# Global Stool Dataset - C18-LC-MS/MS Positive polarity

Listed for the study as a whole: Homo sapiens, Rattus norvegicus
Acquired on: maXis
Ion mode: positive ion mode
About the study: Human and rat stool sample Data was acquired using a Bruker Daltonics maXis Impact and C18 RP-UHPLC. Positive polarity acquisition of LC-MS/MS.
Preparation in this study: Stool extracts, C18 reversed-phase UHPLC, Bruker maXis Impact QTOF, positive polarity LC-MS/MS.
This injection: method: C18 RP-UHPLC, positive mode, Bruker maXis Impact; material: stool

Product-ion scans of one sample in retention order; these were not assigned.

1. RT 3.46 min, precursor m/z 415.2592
large (above 20% of base peak): 110.0733 120.0809 127.0497 129.1037 136.0775 141.1035 152.0756 159.0978 159.1163 168.1006 169.0953 174.0986 185.1657 186.1291 187.1098 188.0738 195.1240 217.1091 229.1571 256.1342 290.1447 413.1850

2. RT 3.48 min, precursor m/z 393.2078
small (below 20%): 110.0723 119.0492 120.0820 129.1037 136.0772 157.1030 159.1151 173.0745 188.0750 193.1002 245.1346 268.1196 274.1264 275.1424 291.1378 292.1401 294.1569 375.1999
large (above 20% of base peak): 273.1274 293.1527 391.1929 393.2076

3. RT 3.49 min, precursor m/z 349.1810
small (below 20%): 101.0626 110.0697 112.0879 120.0812 129.1039 136.0801 149.0719 166.1028 175.1238 180.1076 187.0886 188.1508 202.0954 203.1201 215.1407 231.1153 250.1294 251.1270 261.1239 330.1501
large (above 20% of base peak): 249.1270 349.1808

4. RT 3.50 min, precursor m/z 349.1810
small (below 20%): 101.0605 110.0730 120.0822 139.0905 148.0697 149.0723 150.0759 161.0718 166.0986 178.0993 203.1215 213.0946 225.1751 231.1125 250.1297 251.1347 275.1455 289.1664 313.1603 330.1537
large (above 20% of base peak): 249.1269 349.1815

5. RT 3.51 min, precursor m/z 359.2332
small (below 20%): 98.0255 113.1087 120.0827 132.0831 132.1046 144.0833 156.1038 170.0655 211.1126 212.0950 214.1135 228.1371 245.1857 279.1706 325.1826
large (above 20% of base peak): 138.0925 141.1047 155.1201 166.0907 183.1137 200.1413 201.1259

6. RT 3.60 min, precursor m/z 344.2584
large (above 20% of base peak): 110.0734 120.0795 129.1054 132.0812 136.0781 147.0588 151.0932 154.1217 155.1212 172.1363 173.1387 181.0633 183.1493 185.1669 186.1752 199.1790 229.1548 241.1046 249.1228 255.1177 266.0833 297.1202

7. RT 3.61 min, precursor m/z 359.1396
small (below 20%): 113.0747 116.0676 129.1041 132.1035 172.0917 179.1239 199.1255 200.1394 214.1795 216.0809 227.1207 244.0957 247.1332 259.1795
large (above 20% of base peak): 120.0831 158.1001 185.1077 201.1249 203.1235 243.0904 357.1998 359.1380

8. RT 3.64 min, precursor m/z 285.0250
small (below 20%): 92.0511 93.0534 109.0498 110.0626 122.0984 130.0186 130.0690 131.0217 132.0141 157.0163 158.0084 184.0769 191.9662 219.0441 239.1776 285.0233
large (above 20% of base peak): 108.0463 156.0137

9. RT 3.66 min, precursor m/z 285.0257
small (below 20%): 92.0512 93.0546 109.0500 130.0187 131.0208 132.0152 157.0156 158.0094 184.0780 191.9649 219.0460 285.0249
large (above 20% of base peak): 108.0467 156.0140

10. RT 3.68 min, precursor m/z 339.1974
small (below 20%): 110.0731 120.0827 123.0484 124.0764 126.0926 137.0605 137.0883 138.0916 151.0789 152.0796 154.0854 164.0706 165.1052 181.1009 181.1339 182.0833 194.1154 198.0886 221.1327
large (above 20% of base peak): 136.0775 196.0993 197.0840

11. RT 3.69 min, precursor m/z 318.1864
small (below 20%): 115.0567 117.0592 118.0681 120.0806 129.1050 130.0670 133.0865 141.1037 142.0671 145.0852 146.0626 160.0966 171.0638 187.0904 189.0767 274.1598 301.1569
large (above 20% of base peak): 132.0825 144.0828 159.0938 170.0617 188.0732

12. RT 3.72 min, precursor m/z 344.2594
small (below 20%): 116.0734 120.0838 129.1037 132.1031 136.0804 147.0917 159.0885 170.0938 180.1049 184.0430 186.1690 198.1120 210.1005 213.1646 215.1229 225.1107 231.1730 238.1267 267.0664 328.1412 342.1824
large (above 20% of base peak): 185.1667

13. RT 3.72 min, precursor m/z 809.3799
large (above 20% of base peak): 99.0453 141.0522 143.0705 155.0721 156.0737 201.1304 205.1160 215.1389 216.1035 231.1022 237.1250 244.0962 245.0912 273.1331 301.1319 330.1681 343.1685 444.2134 467.2284 475.2059 531.1884 555.2464

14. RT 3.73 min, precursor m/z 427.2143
small (below 20%): 120.0801 129.1019 132.0854 164.0746 180.1053 197.1121 200.1309 215.1199 229.1575 263.1413 326.1894
large (above 20% of base peak): 122.0740 136.0774 173.1109 173.1306 185.1094 199.1242 227.1210 233.1314 245.1306 246.1373 427.2185

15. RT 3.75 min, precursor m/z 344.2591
small (below 20%): 110.0742 118.0854 120.0840 129.1077 130.0691 132.0830 132.1040 139.0402 164.0704 186.1682 199.1062 206.0953 207.0604 213.1638 235.0822 239.0754 244.1347 283.1451
large (above 20% of base peak): 185.1666 199.1834 231.1730 245.1866

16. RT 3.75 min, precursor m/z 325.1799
small (below 20%): 108.0827 120.0829 122.0631 124.0769 126.0933 134.0504 137.0808 147.0461 165.0762 166.0793 178.1258 182.0834 194.1190 222.1159 224.1306 225.1595 233.1643 250.1125 264.1211 270.1178
large (above 20% of base peak): 136.0774 164.0724

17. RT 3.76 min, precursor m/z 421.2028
small (below 20%): 163.1209 192.0159 203.1205 212.1084 244.1698 252.0847 317.1002
large (above 20% of base peak): 110.0736 120.0819 129.1027 136.0774 190.0877 193.1001 285.1257 312.1634 318.1022 321.1891 322.1908 333.0955 335.1076 419.2233 421.2024

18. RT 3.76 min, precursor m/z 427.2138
large (above 20% of base peak): 120.0848 136.0771 137.0836 166.0883 169.1339 173.0674 188.0742 193.0983 197.1048 197.1271 199.1259 201.0925 207.1091 210.0863 215.1467 227.1182 233.1333 244.1375 245.1333 407.1867 409.1984 427.2134

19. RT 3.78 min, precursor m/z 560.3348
large (above 20% of base peak): 120.0816 133.0868 136.0743 155.0713 155.1178 157.1364 159.0973 171.1156 173.1274 177.1108 180.1076 182.0858 187.0785 201.1237 213.1640 215.1400 229.1537 233.1381 285.1288 287.0986 288.1469 312.1891

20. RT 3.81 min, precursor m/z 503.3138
large (above 20% of base peak): 110.0707 129.0709 129.1052 133.0880 136.0764 164.1085 166.0878 167.0834 180.1011 185.0936 197.1307 201.1281 214.1627 215.1096 244.0935 257.1291 263.1403 265.1281 274.1564 280.1673 500.2935 501.2928

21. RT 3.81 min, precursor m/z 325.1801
small (below 20%): 110.0700 120.0831 122.0615 124.0764 126.0932 137.0646 137.0785 165.0741 166.0608 166.0746 180.1061 183.0891 194.1222 200.0937 224.1675 245.1190 250.1068 264.1353 267.0706
large (above 20% of base peak): 136.0775 164.0727 182.0836

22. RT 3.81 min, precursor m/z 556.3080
large (above 20% of base peak): 110.0726 120.0825 129.0629 129.1062 136.0768 164.0703 166.0846 184.0973 185.1706 200.1377 201.1282 208.1036 213.1613 215.1407 229.1602 231.1002 243.1422 312.1921 316.1304 330.1617 554.2159 554.2695

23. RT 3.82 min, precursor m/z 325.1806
small (below 20%): 108.0839 110.0701 120.0834 122.0619 137.0598 137.0786 154.0864 156.0834 165.0022 165.0575 178.1257 200.0962 235.0253 250.1128 264.1291 267.0669 292.1190 309.0273
large (above 20% of base peak): 126.0912 136.0781 164.0726 182.0828

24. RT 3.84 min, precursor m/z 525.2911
small (below 20%): 110.0689 126.0943 159.0984 162.0920 169.1361 175.0906 185.1683 214.1258 229.1614 247.1108 249.1222 328.1489 378.1750 397.1938
large (above 20% of base peak): 116.0710 120.0839 129.1013 136.0777 201.1251 217.1436 290.1553 525.2972

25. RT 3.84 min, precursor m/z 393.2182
large (above 20% of base peak): 110.0728 116.0701 120.0837 129.1041 130.0653 136.0762 141.1055 155.1192 157.0822 159.0927 166.0893 167.1180 183.1155 200.1411 206.1156 209.1104 214.1298 215.1360 235.1104 286.1416 291.1328 391.1982

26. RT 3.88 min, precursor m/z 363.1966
small (below 20%): 110.0734 129.1030 130.0881 144.0842 159.0909 163.0858 166.0626 173.1087 175.0858 180.1027 188.0407 216.0343 255.0732 264.1505 284.0950 361.1821
large (above 20% of base peak): 120.0834 162.0939 207.1151 215.1195 263.1419 363.1966

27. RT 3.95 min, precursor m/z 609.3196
small (below 20%): 136.0773 141.0672 180.1024 184.0742 185.1295 201.1284 229.1044 240.1357 245.1139 246.1252 256.0981 274.1042 290.1357 293.1094 298.1825 303.1699 304.0891 386.1660 475.1730 607.2886
large (above 20% of base peak): 292.1007 609.3187

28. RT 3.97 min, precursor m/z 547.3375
large (above 20% of base peak): 102.0571 120.0827 129.1032 136.0768 162.0598 166.0898 168.1019 173.1285 180.1044 186.0944 187.1095 187.1416 191.1215 199.1443 211.1478 215.1411 219.1131 229.1606 330.1717 334.1461 374.1521 481.2071

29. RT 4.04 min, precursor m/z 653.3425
small (below 20%): 120.0845 125.0599 129.1022 136.0761 155.0734 157.1353 159.0764 176.1094 180.1032 183.1088 193.0923 213.1600 215.1379 229.1497 315.1397 365.1764 467.3096 606.2826 645.2926 651.2369 651.3073
large (above 20% of base peak): 653.3432

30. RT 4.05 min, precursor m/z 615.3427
small (below 20%): 120.0804 129.0997 136.0763 167.0815 173.1320 185.0906 187.0687 196.1021 201.1255 203.1393 215.1419 226.1610 229.1207 249.0912 273.1386 293.0993 294.1015 306.1148 387.2301 615.3476
large (above 20% of base peak): 292.0996 613.3475

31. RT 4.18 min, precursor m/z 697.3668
small (below 20%): 120.0823 129.0988 138.0907 164.0716 181.0562 185.0898 196.0952 207.0626 215.1393 229.1558 243.1418 275.1428 284.0948 318.1837 434.2062 451.1656 457.2578 677.4023 695.2427 695.3245 695.3696
large (above 20% of base peak): 697.3674

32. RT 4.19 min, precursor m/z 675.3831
large (above 20% of base peak): 120.0830 124.0862 133.0874 147.0778 155.0818 173.1312 177.1137 180.1023 181.0562 185.1642 199.1756 213.1194 215.1400 217.0994 243.1363 245.1270 279.1418 284.1539 302.1065 334.1473 420.1225 673.3475

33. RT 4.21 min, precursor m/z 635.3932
large (above 20% of base peak): 120.0798 126.0550 133.0860 136.0766 155.0721 156.0759 164.0707 166.0863 177.1123 180.1028 182.0828 201.0838 205.1003 206.0805 233.1695 258.1250 258.1459 309.1862 315.1390 335.1396 342.1995 377.1986

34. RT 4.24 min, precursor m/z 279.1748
small (below 20%): 108.0844 149.0260 160.1029 161.0652 169.9774 170.1044 171.1274 173.1087 176.0689 186.1209 188.1112 192.1079 199.1124 211.0675 213.0578 213.1131 214.1097 217.0847 222.1751 259.1144
large (above 20% of base peak): 120.0828 166.0859

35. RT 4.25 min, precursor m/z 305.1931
small (below 20%): 108.0805 135.0869 143.0790 144.0445 150.0578 160.0845 163.0922 179.0954 182.0904 183.1134 188.0742 201.1650 206.1049
large (above 20% of base peak): 120.0825 133.0569 136.0799 138.0985 164.0734 180.1047 201.1029 243.1161 261.1064

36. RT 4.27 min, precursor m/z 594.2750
small (below 20%): 120.0828 129.1068 136.0776 146.0981 156.0809 164.0746 166.0869 181.1105 182.0881 203.1039 215.1445 249.1078 256.0969 263.1441 277.1196 291.1447 292.1404 297.1206 305.1877 331.1966
large (above 20% of base peak): 180.1050 290.1406

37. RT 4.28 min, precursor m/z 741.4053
small (below 20%): 116.0744 120.0854 128.0720 129.1075 133.0894 155.0716 159.0943 166.0923 173.0764 180.1051 182.0866 215.1407 229.1533 235.1063 259.1493 265.1172 347.1291 350.1605 373.1821 412.2191 450.2411
large (above 20% of base peak): 741.4064

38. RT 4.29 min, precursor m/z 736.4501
large (above 20% of base peak): 99.0464 111.0461 125.0611 129.0609 130.1056 131.0720 133.0883 134.0933 155.0722 173.0866 177.1159 180.1019 217.1137 243.1277 244.1049 261.1389 287.1582 307.1783 349.1966 719.4244 720.4370 736.4432

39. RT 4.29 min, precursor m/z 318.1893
small (below 20%): 108.0831 120.0842 123.0486 132.0832 136.0827 137.0852 142.0664 144.0815 146.0644 166.0869 178.0879 184.1422 192.1138 195.0925 205.0966 255.1220 257.1305 276.1662
large (above 20% of base peak): 150.0937 180.1082 188.0745 196.1007

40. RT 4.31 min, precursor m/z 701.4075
small (below 20%): 116.0716 133.0885 135.0926 175.1262 180.1037 181.1091 182.0870 214.1097 227.1093 228.1362 229.1599 286.1522 287.1125 293.1931 330.2007 342.2115 371.2385 387.1765 398.2064 506.2421 698.3740
large (above 20% of base peak): 701.4075

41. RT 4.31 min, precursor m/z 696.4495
small (below 20%): 110.0725 120.0819 136.0780 155.0759 169.0956 183.1490 187.1071 204.0779 215.1427 229.1591 252.1081 260.1654 309.1898 332.1719 375.1629 447.2593 696.4506
large (above 20% of base peak): 133.0882 177.1156 180.1053 221.1463 679.4232

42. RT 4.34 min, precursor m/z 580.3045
small (below 20%): 120.0828 126.0930 132.0788 170.0567 181.1075 182.0861 184.0751 215.1404 240.1000 258.1113 277.1243 278.1214 305.1900 324.1469 493.2614 580.3087
large (above 20% of base peak): 180.1030 276.1223

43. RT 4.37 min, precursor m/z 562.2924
small (below 20%): 120.0834 130.0670 143.1186 159.0931 168.1055 181.1079 219.1485 257.1264 258.1123 260.1258 294.1349 300.1631 302.1517 320.1679 359.1846 401.1902 419.1951 438.2094 439.2141
large (above 20% of base peak): 180.1030 437.2076 562.2939

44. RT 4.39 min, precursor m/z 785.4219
small (below 20%): 136.0758 155.0709 180.1031 199.1030 217.1184 227.1108 233.1696 243.1342 300.1415 301.1772 357.1774 369.0618 413.2050 428.7097 432.2261 434.1932 443.2597 459.2421 502.2496 593.2712 594.0811
large (above 20% of base peak): 785.4211

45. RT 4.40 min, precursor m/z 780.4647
large (above 20% of base peak): 99.0461 111.0436 127.0415 133.0863 134.0923 141.0562 147.0792 155.0720 168.0995 173.0785 177.1134 180.1004 217.1187 229.1263 244.1344 349.1844 387.0907 476.2175 513.2120 566.2268 763.4303 764.4402

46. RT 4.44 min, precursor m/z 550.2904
small (below 20%): 120.0832 205.0936 207.1174 220.0911 345.1396 407.1895 472.2599
large (above 20% of base peak): 132.0771 168.0767 178.0991 180.1022 196.1068 198.0892 229.1548 240.0993 246.1089 256.1299 257.1322 258.1096 294.1345 548.3118 550.2930

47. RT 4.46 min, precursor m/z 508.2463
small (below 20%): 120.0832 136.0750 164.1043 181.1082 183.1227 196.1034 202.0500 229.1246 237.0968 247.1779 249.1240 267.1566 272.1233 291.1675 337.1638
large (above 20% of base peak): 174.0573 180.1020 182.1174 307.2022 308.2056 318.1710 446.2482

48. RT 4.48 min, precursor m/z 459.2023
small (below 20%): 108.0805 124.0811 136.0762 148.0748 167.0901 168.0999 180.1024 199.1808 223.0881 224.0919 229.1550 245.1318 256.1340 274.1449 275.0981 315.1363 333.1493 333.1878 334.1162 399.1763
large (above 20% of base peak): 166.0870 274.0944

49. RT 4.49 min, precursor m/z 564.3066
small (below 20%): 164.0821 168.1031 170.0936 180.1013 183.0967 194.0942 196.1047 210.1145 224.1036 236.1041 242.1137 255.1175 273.1282 335.1981 475.2755 486.2742
large (above 20% of base peak): 182.0934 212.1035 254.1155 272.1256 474.2734 564.3074

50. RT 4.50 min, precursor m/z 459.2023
small (below 20%): 106.0652 122.1013 126.0916 148.0737 164.0691 167.0920 180.1042 196.0965 199.1791 213.1617 223.0878 227.1178 275.0976 297.1275 315.1393 334.1173 335.1161 399.1781 439.2107 457.2523
large (above 20% of base peak): 166.0868 274.0945

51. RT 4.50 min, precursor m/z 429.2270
small (below 20%): 110.0725 120.0822 168.1034 173.0998 185.1272 199.1791 201.1029 204.0808 210.1117 229.1554 232.0485 245.1234 261.1359 305.1893 427.1700 429.2231
large (above 20% of base peak): 139.0620 180.1034 188.0726 286.1316 304.1411 305.1443

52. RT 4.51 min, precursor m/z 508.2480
small (below 20%): 120.0811 122.0978 126.0911 143.1197 146.0615 164.1067 181.1096 183.1217 185.1257 201.1220 202.0515 210.1176 262.1101 291.1687 317.1865 447.2499
large (above 20% of base peak): 180.1029 182.1171 247.1810 307.2034 318.1752 446.2492

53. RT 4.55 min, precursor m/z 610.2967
small (below 20%): 110.0697 120.0823 130.0863 136.0755 146.0945 166.0894 168.0972 180.1025 181.1029 215.1375 270.0923 288.1057 305.1793 307.1183 308.1153 309.1086 312.1289 431.1920 607.3567 608.2859 610.2978
large (above 20% of base peak): 306.1140

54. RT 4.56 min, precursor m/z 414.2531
small (below 20%): 138.0898 146.0607 166.0892 168.1007 182.0860 220.1568 225.1062 227.1223 229.1441 289.1250 290.1655 294.1163 394.1656 395.1700 412.1773
large (above 20% of base peak): 120.0819 122.0722 123.0751 180.1022 219.1490 289.1675 414.2541

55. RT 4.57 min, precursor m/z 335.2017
small (below 20%): 101.1087 153.0691 164.0716 178.0727 179.0777 180.0821 181.0831 190.0666 191.0726 192.0797 193.0831 196.0768 205.0777 206.0856 208.0959 209.1018 292.1840 335.2031
large (above 20% of base peak): 207.0936

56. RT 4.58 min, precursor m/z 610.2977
small (below 20%): 120.0807 136.0787 146.0932 164.0726 168.1035 180.1012 182.0829 210.1190 214.0647 228.0826 270.0966 288.1066 292.0993 304.1438 305.1913 307.1178 308.1154 313.1661 344.1722 367.1751 608.2775
large (above 20% of base peak): 306.1155

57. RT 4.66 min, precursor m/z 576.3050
small (below 20%): 168.1027 210.1161 255.1270 263.1411 268.1297 272.1256 273.1245 274.1237 285.1286 293.1923 369.1464 397.1660 415.1974 540.2866
large (above 20% of base peak): 180.1010 196.1074 224.1035 254.1146 284.1255 286.1401 433.2107 576.3062

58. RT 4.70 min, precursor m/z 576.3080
small (below 20%): 201.1243 229.1503 244.1208 245.1360 254.1165 274.1394 305.1851 374.1711 517.2796
large (above 20% of base peak): 133.0863 168.1045 180.1022 196.1091 224.1048 261.1308 266.1091 270.1010 272.1239 284.1265 286.1445 433.2101 576.3091

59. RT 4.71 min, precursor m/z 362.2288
small (below 20%): 122.0980 287.1716
large (above 20% of base peak): 120.0797 126.0907 134.0976 152.0724 160.0752 162.0941 178.0864 180.1013 181.1060 194.0846 220.0985 225.1401 228.0982 242.1161 271.1420 285.1597 306.1837 327.1756 345.1813 346.1824

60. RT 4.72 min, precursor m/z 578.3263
small (below 20%): 120.0833 130.0501 168.1040 181.1021 188.0729 235.1134 245.1625 273.1375 277.1219 284.1998 293.1875 305.1864 348.2065 349.1826 485.1407 504.2111 576.3073
large (above 20% of base peak): 166.0869 180.1039 276.0987 284.1270 433.2111
